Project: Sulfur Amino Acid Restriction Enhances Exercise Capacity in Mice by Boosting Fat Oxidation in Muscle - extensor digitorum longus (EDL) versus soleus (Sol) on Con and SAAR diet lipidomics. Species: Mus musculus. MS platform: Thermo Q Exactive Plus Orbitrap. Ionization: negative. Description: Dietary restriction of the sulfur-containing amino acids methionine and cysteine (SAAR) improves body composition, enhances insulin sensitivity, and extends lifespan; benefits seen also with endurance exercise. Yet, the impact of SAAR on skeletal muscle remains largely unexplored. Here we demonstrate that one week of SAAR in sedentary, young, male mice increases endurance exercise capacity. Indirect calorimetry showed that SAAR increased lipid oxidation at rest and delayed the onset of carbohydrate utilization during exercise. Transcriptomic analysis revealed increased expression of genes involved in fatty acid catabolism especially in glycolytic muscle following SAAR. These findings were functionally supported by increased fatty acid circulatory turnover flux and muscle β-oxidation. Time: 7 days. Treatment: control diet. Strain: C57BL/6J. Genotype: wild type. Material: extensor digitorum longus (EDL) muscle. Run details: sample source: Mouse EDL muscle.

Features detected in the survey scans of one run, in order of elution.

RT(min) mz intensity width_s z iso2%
12.00 700.604 1.2e5 10 - -
12.02 753.524 8.4e5 11 1 -
12.02 460.145 6.6e5 13 - -
12.02 482.364 5.8e5 7 - -
12.02 493.463 5.7e5 10 - -
12.02 581.514 4.2e5 10 - -
12.02 567.972 3.8e5 8 - -
12.02 567.110 3.1e5 8 - -
12.02 699.574 1.8e5 8 - -
12.02 813.538 1.7e5 11 - -
12.04 512.244 7.3e5 10 - -
12.04 685.395 6.2e5 10 1 -
12.04 388.272 6.0e5 7 - -
12.04 762.634 5.8e5 13 - -
12.04 381.241 5.6e5 13 - -
12.04 463.146 5.5e5 10 - -
12.04 282.809 5.3e5 8 - -
12.04 739.407 5.2e5 7 - -
12.04 397.226 4.8e5 7 - -
12.04 309.101 4.5e5 6 - -
12.04 220.147 4.4e5 10 - -
12.04 219.891 4.2e5 13 - -
12.04 451.250 3.9e5 6 - -
12.04 967.880 3.7e5 11 1 -
12.04 395.244 2.4e5 31 - -
12.04 563.504 2.1e5 21 - -
12.04 687.494 2.1e5 7 - -
12.04 595.529 2.0e5 13 - -
12.04 441.251 1.9e5 8 - -
12.04 468.186 1.6e5 10 - -
12.04 828.518 1.6e5 10 - -
12.04 609.546 1.3e5 15 - -
12.04 211.134 1.2e5 18 - -
12.07 977.772 8.4e5 11 1 -
12.07 844.513 7.8e5 7 - -
12.07 269.212 5.9e5 20 - -
12.07 457.143 5.6e5 11 - -
12.07 250.054 5.5e5 6 - -
12.07 613.539 5.1e5 4 - -
12.07 239.060 5.1e5 8 - -
12.07 931.592 4.9e5 8 - -
12.07 379.252 4.4e5 14 - -
12.07 321.210 4.4e5 8 - -
12.07 659.452 3.5e5 10 - -
12.07 605.491 3.5e5 10 - -
12.07 337.205 3.3e5 10 - -
12.07 653.535 3.2e5 6 - -
12.07 299.260 3.2e5 14 - -
12.07 509.494 3.0e5 13 - -
12.07 285.206 2.1e5 20 - -
12.07 381.229 1.8e5 17 - -
12.09 447.105 6.1e5 14 - -
12.09 565.520 4.5e5 8 - -
12.09 349.273 4.0e5 8 - -
12.09 997.763 3.8e5 11 1 -
12.09 242.176 3.1e5 13 - -
12.09 283.722 3.1e5 15 - -
12.09 462.147 2.9e5 8 - -
12.09 224.028 1.4e5 10 - -
12.09 223.885 1.4e5 11 - -
12.09 535.472 1.3e5 11 - -
12.11 341.223 5.9e5 18 - -
12.11 263.949 2.9e5 17 - -
12.11 245.102 2.8e5 14 - -
12.11 701.499 2.2e5 6 - -
12.11 579.534 1.7e5 15 - -
12.14 423.225 3.1e5 18 - -
12.14 343.220 2.7e5 6 - -
12.14 647.476 1.9e5 7 - -
12.14 421.299 1.9e5 10 - -
12.14 409.369 1.7e5 4 - -
12.14 551.467 1.5e5 7 - -
12.14 719.616 1.1e5 6 - -
12.16 345.280 7.8e5 13 - -
12.16 745.610 3.3e5 11 - -
12.16 463.345 2.6e5 18 - -
12.16 505.462 2.0e5 21 - -
12.18 806.498 7.3e5 11 1 -
12.18 273.135 5.3e5 27 - -
12.18 919.881 3.4e5 6 1 -
12.18 368.241 3.0e5 20 - -
12.18 303.233 1.9e5 27 - -
12.18 582.416 1.4e5 8 - -
12.18 656.424 1.2e5 7 - -
12.18 733.550 1.1e5 6 - -
12.18 505.228 1.0e5 6 - -
12.21 671.586 7.9e5 13 1 40
12.21 451.343 3.7e5 11 1 -
12.21 907.534 3.5e5 13 1 -
12.21 734.310 3.1e5 10 1 -
12.21 283.120 2.2e5 8 - -
12.21 816.519 2.0e5 8 - -
12.21 615.443 1.9e5 11 1 -
12.21 872.567 1.8e5 8 1 -
12.21 423.384 1.7e5 25 - -
12.21 924.597 1.5e5 7 1 -
12.21 255.822 1.4e5 25 - -
12.21 499.363 1.1e5 8 - -
12.21 383.296 1.1e5 7 - -
12.21 560.447 1.1e5 7 - -
12.23 494.400 5.3e5 10 1 9
12.23 795.592 2.6e5 17 1 -
12.23 666.472 2.2e5 10 1 -
12.23 894.529 1.2e5 7 - -
12.23 257.819 1.1e5 37 - -
12.23 621.372 1.1e5 7 - -
12.23 784.514 1.0e5 17 - -
12.23 557.397 9.0e4 6 - -
12.23 827.506 8.9e4 7 - -
12.23 201.802 8.1e4 45 - -
12.25 793.502 5.0e5 8 1 -
12.25 295.264 3.0e5 10 - -
12.25 859.534 2.4e5 13 - -
12.25 798.531 1.7e5 10 1 -
12.25 939.849 1.5e5 10 1 -
12.25 393.299 1.4e5 8 - -
12.25 987.620 1.3e5 7 - -
12.28 597.564 2.9e5 8 1 -
12.28 858.529 2.4e5 11 - -
12.28 904.571 2.4e5 11 1 20
12.28 769.503 2.4e5 10 1 -
12.28 809.518 1.9e5 11 - -
12.28 750.305 1.6e5 10 - -
12.28 478.253 1.4e5 66 - -
12.28 900.597 9.1e4 13 - -
12.28 769.572 8.5e4 21 - -
12.30 815.561 7.2e5 14 1 18
12.30 951.525 2.3e5 10 1 48
12.30 701.584 1.3e5 21 1 -
12.30 359.296 1.2e5 15 - -
12.30 391.283 1.1e5 8 - -
12.30 868.533 9.9e4 13 1 -
12.30 201.113 8.6e4 55 - -
12.30 981.770 8.1e4 10 - -
12.30 387.026 7.8e4 34 - -
12.32 804.519 7.9e5 13 1 -
12.32 537.489 7.5e5 10 1 -
12.32 732.294 5.0e5 8 1 -
12.32 413.217 2.3e5 11 1 -
12.32 375.289 1.8e5 10 - -
12.32 427.246 1.7e5 10 - -
12.32 349.268 1.7e5 8 - -
12.32 454.265 1.4e5 8 - -
12.32 640.516 1.3e5 16 1 -
12.32 600.485 1.2e5 10 - -
12.32 227.092 1.0e5 102 - -
12.32 418.302 9.9e4 16 - -
12.32 469.294 9.5e4 7 - -
12.32 967.757 9.1e4 11 1 -
12.32 921.734 8.8e4 11 - -
12.32 273.098 8.7e4 17 - -
12.32 690.963 8.5e4 39 - -
12.32 265.947 8.3e4 34 - -
12.32 429.241 8.2e4 7 - -
12.35 372.317 5.7e5 10 - -
12.35 479.447 1.5e5 14 - -
12.35 369.210 1.3e5 8 - -
12.35 419.296 1.3e5 10 - -
12.35 496.312 1.3e5 10 - -
12.35 387.309 1.1e5 8 - -
12.35 374.293 9.5e4 10 - -
12.35 651.557 8.7e4 15 - -
12.35 548.016 8.1e4 56 - -
12.35 415.285 7.8e4 10 - -
12.37 570.474 3.2e5 11 1 -
12.37 543.455 3.2e5 10 1 23
12.37 337.236 1.7e5 56 - -
12.37 733.503 1.1e5 13 1 -
12.37 446.328 1.0e5 8 - -
12.37 819.519 8.7e4 17 - -
12.37 890.555 8.5e4 14 - -
12.39 832.513 4.9e5 23 - -
12.39 773.534 3.6e5 11 1 21
12.39 639.262 9.3e4 21 - -
12.42 810.528 3.7e5 14 1 -
12.42 577.520 3.4e5 17 1 -
12.42 484.306 3.2e5 10 1 -
12.42 383.317 2.9e5 28 1 -
12.42 895.534 7.9e4 18 - -
12.44 446.364 5.9e5 10 1 -
12.44 896.567 3.8e5 10 1 22
12.44 670.615 9.6e4 8 - -
12.44 523.509 8.9e4 11 - -
12.44 871.534 8.0e4 10 1 -
12.46 882.529 6.5e5 17 - -
12.46 816.519 4.9e5 11 1 23
12.46 795.518 4.8e5 10 1 19
12.46 771.518 4.5e5 14 1 -
12.46 422.320 2.4e5 8 1 26
12.46 257.240 1.1e5 57 - -
12.46 464.294 9.0e4 8 - -
12.46 924.599 8.6e4 8 - -
12.49 417.301 2.6e5 10 - -
12.49 930.586 2.1e5 10 1 -
12.49 605.376 1.8e5 10 1 -
12.49 449.254 1.4e5 20 - -
12.49 799.532 8.3e4 39 - -
12.51 835.535 6.6e5 17 - -
12.51 830.534 3.6e5 11 1 -
12.51 655.422 2.5e5 10 1 -
12.51 997.581 1.8e5 8 1 35
12.51 778.594 1.4e5 27 - -
12.51 709.433 1.3e5 10 1 -
12.53 806.534 2.6e5 17 1 -
12.53 940.547 2.0e5 14 1 87
12.53 926.536 8.4e4 13 1 -
12.56 738.485 2.6e5 13 1 30
12.56 575.235 1.2e5 8 - -
12.56 688.492 1.1e5 13 - -
12.56 756.461 9.5e4 7 - -
12.56 430.332 9.4e4 7 - -
12.56 466.309 8.4e4 39 - -
12.58 844.533 4.0e5 13 1 -
12.58 724.621 3.4e5 15 1 -
12.58 721.647 3.2e5 14 1 -
12.58 365.342 3.1e5 11 1 -
12.58 551.504 2.1e5 10 1 -
12.58 364.322 1.4e5 10 - -
12.58 800.521 1.0e5 6 - -
12.60 846.530 7.6e5 10 1 -
12.60 411.348 2.6e5 13 1 -
12.60 436.206 1.4e5 62 - -
12.60 635.562 1.3e5 24 1 -
12.60 414.301 9.4e4 8 - -
12.60 459.188 8.6e4 6 - -
12.60 312.291 8.3e4 7 - -
12.63 434.309 5.6e5 10 1 -
12.63 379.283 2.9e5 10 1 -
12.63 697.603 2.4e5 14 - -
12.63 375.290 1.4e5 8 - -
12.63 335.296 1.0e5 14 - -
12.65 951.576 8.1e5 10 1 45
12.65 734.310 4.7e5 10 1 -
12.65 521.494 4.4e5 11 1 -
12.65 975.620 4.2e5 10 1 23
12.65 978.594 3.5e5 10 1 24
12.65 750.305 1.8e5 10 - -
12.65 821.606 1.7e5 15 1 -
12.65 658.277 1.1e5 7 - -
12.65 737.285 9.7e4 8 - -
12.65 648.248 8.3e4 6 - -
12.65 997.892 7.9e4 10 - -
12.67 397.332 5.8e5 24 1 -
12.67 842.580 2.1e5 17 - -
12.67 888.576 1.5e5 8 - -
12.67 760.518 1.0e5 8 - -
12.67 675.268 1.0e5 7 - -
12.67 908.545 8.9e4 17 - -
12.67 537.416 8.8e4 10 - -
12.67 896.542 8.6e4 8 - -
12.67 897.548 8.5e4 8 - -
12.70 774.506 5.2e5 10 1 15
12.70 806.608 1.2e5 36 1 -
12.70 966.563 9.5e4 14 - -
12.70 251.165 9.1e4 14 - -
12.70 433.311 8.0e4 15 - -
12.70 784.514 7.8e4 11 - -
12.72 829.521 4.5e5 10 - -
12.72 504.348 4.4e5 10 1 -
12.72 782.476 1.7e5 10 1 -
12.72 665.573 1.5e5 28 1 -
12.75 549.416 2.8e5 11 1 -
12.75 968.223 1.6e5 6 1 85
12.75 805.477 1.2e5 8 - -
12.75 727.601 9.1e4 17 1 -
12.75 612.412 9.0e4 10 - -
12.75 868.533 8.4e4 6 - -
12.77 732.590 2.3e5 14 1 -
12.77 705.571 1.9e5 13 1 -
12.77 313.079 1.7e5 11 - -
12.77 418.296 1.3e5 8 - -
12.77 375.327 8.5e4 38 - -
12.79 223.028 3.9e5 11 - -
12.79 850.538 2.7e5 10 1 -
12.79 637.578 2.1e5 14 1 -
12.79 239.060 1.9e5 11 - -
12.79 377.085 1.3e5 52 - -
12.79 283.417 1.0e5 13 - -
12.82 353.342 5.5e5 56 1 -
12.82 991.552 2.9e5 10 1 -
12.82 732.295 2.4e5 10 - -
12.82 644.242 2.2e5 8 - -
12.82 323.295 2.1e5 10 - -
12.82 254.249 1.6e5 8 - -
12.82 425.364 1.6e5 26 - -
12.82 660.461 1.4e5 14 1 -
12.82 997.764 1.3e5 25 - -
12.82 819.650 1.1e5 22 - -
12.82 801.550 1.1e5 20 - -
12.82 257.103 8.5e4 57 - -
12.82 595.494 8.0e4 14 - -
12.84 758.477 5.5e5 13 1 15
12.84 967.553 4.4e5 13 1 39
12.84 437.327 8.2e4 15 - -
12.86 894.502 1.4e5 11 1 -
12.86 700.602 1.2e5 22 - -
12.86 924.550 1.1e5 13 1 -
12.86 486.359 1.0e5 7 - -
12.86 710.477 1.0e5 10 - -
12.86 858.595 8.8e4 20 - -
12.86 425.400 7.9e4 24 - -
12.88 812.502 6.7e5 11 1 34
12.88 379.358 2.8e5 13 1 -
12.88 837.321 1.8e5 8 - -
12.88 471.442 1.7e5 13 - -
12.88 831.558 1.4e5 20 - -
12.88 686.569 1.1e5 31 - -
12.88 523.473 8.1e4 15 - -
12.91 870.547 5.0e5 18 1 -
12.91 822.531 4.7e5 19 1 -
12.91 634.295 1.1e5 8 - -
12.91 766.614 1.0e5 34 - -
12.91 617.552 1.0e5 8 - -
12.91 738.510 9.5e4 10 - -
12.91 241.144 9.0e4 50 - -
12.91 763.271 8.3e4 13 - -
12.93 764.500 3.1e5 15 - -
12.93 778.594 2.7e5 35 - -
12.93 565.520 1.5e5 14 1 -
12.93 664.292 1.2e5 10 - -
12.93 503.062 1.0e5 10 - -
12.93 501.066 1.0e5 6 3 -
12.93 998.767 1.0e5 24 - -
12.93 740.588 7.9e4 15 - -
12.95 894.548 2.9e5 11 1 24
12.95 714.506 1.8e5 17 - -
12.95 309.102 1.2e5 31 - -
12.95 766.499 1.1e5 17 - -
12.95 952.550 8.9e4 14 - -
12.95 649.578 8.4e4 19 - -
12.98 627.499 4.9e5 10 1 -
12.98 550.333 3.3e5 10 1 -
12.98 790.631 2.3e5 31 1 -
12.98 779.295 2.0e5 14 1 -
12.98 652.287 1.9e5 10 - -
12.98 658.276 1.7e5 19 - -
12.98 938.512 1.4e5 7 - -
12.98 808.572 9.4e4 6 - -
12.98 648.249 9.1e4 6 - -
13.00 856.511 6.3e5 10 1 -
13.00 874.559 4.1e5 11 1 -
13.00 411.348 2.4e5 24 - -
13.00 830.534 1.8e5 10 - -
13.00 857.594 1.4e5 25 - -
13.00 611.412 1.3e5 11 1 -
13.00 753.576 9.6e4 28 - -
13.02 810.529 6.6e5 11 1 -
13.02 844.549 3.3e5 11 1 -
13.02 535.509 3.0e5 14 1 -
13.02 780.596 1.7e5 13 - -
13.02 765.504 1.3e5 17 - -
13.02 651.593 1.3e5 14 1 -
13.02 243.160 9.1e4 24 - -
13.02 956.849 8.7e4 31 - -
13.02 761.928 8.4e4 8 - -
13.02 239.129 8.3e4 62 - -
13.02 439.416 8.3e4 25 - -
13.05 430.332 5.7e5 10 1 -
13.05 537.379 3.3e5 14 1 -
13.05 623.563 2.1e5 14 1 -
13.05 737.284 1.4e5 7 - -
13.05 719.618 1.2e5 17 - -
13.05 710.266 1.1e5 7 - -
13.05 298.943 8.8e4 8 - -
13.05 664.598 8.4e4 14 - -
13.05 720.294 8.3e4 6 - -
13.07 745.609 7.0e5 19 - -
13.07 739.586 5.3e5 75 - -
13.07 737.539 3.7e5 10 1 41
13.07 510.395 3.1e5 11 1 -
13.07 683.594 1.7e5 17 - -
13.07 920.518 1.2e5 11 - -
13.07 725.427 1.2e5 7 - -
13.07 328.286 1.2e5 7 - -
13.07 947.577 1.0e5 17 3 -
13.07 449.254 1.0e5 15 - -
13.07 227.165 8.8e4 67 - -
13.07 751.649 7.8e4 15 - -
13.09 625.426 7.5e5 10 1 -
13.09 932.601 6.1e5 8 1 17
13.09 461.363 4.8e5 12 1 -
13.09 821.533 4.5e5 10 - -
13.09 521.384 4.5e5 10 1 -
13.09 865.533 2.9e5 12 1 -
13.09 863.377 2.8e5 11 - -
13.09 803.654 2.8e5 7 1 -
13.09 663.638 2.7e5 8 1 -
13.09 739.407 2.1e5 8 - -
13.09 685.395 2.1e5 17 - -
13.09 607.567 2.1e5 11 1 -
13.09 747.567 2.0e5 7 1 -
13.09 793.627 1.9e5 21 - -
13.09 753.673 1.7e5 7 - -
13.09 760.917 1.5e5 11 - -
13.09 762.265 1.4e5 8 - -
13.09 902.554 1.3e5 11 - -
13.09 919.881 1.3e5 7 - -
13.09 975.817 1.3e5 8 - -
13.09 948.914 1.2e5 10 - -
13.09 804.618 1.1e5 10 - -
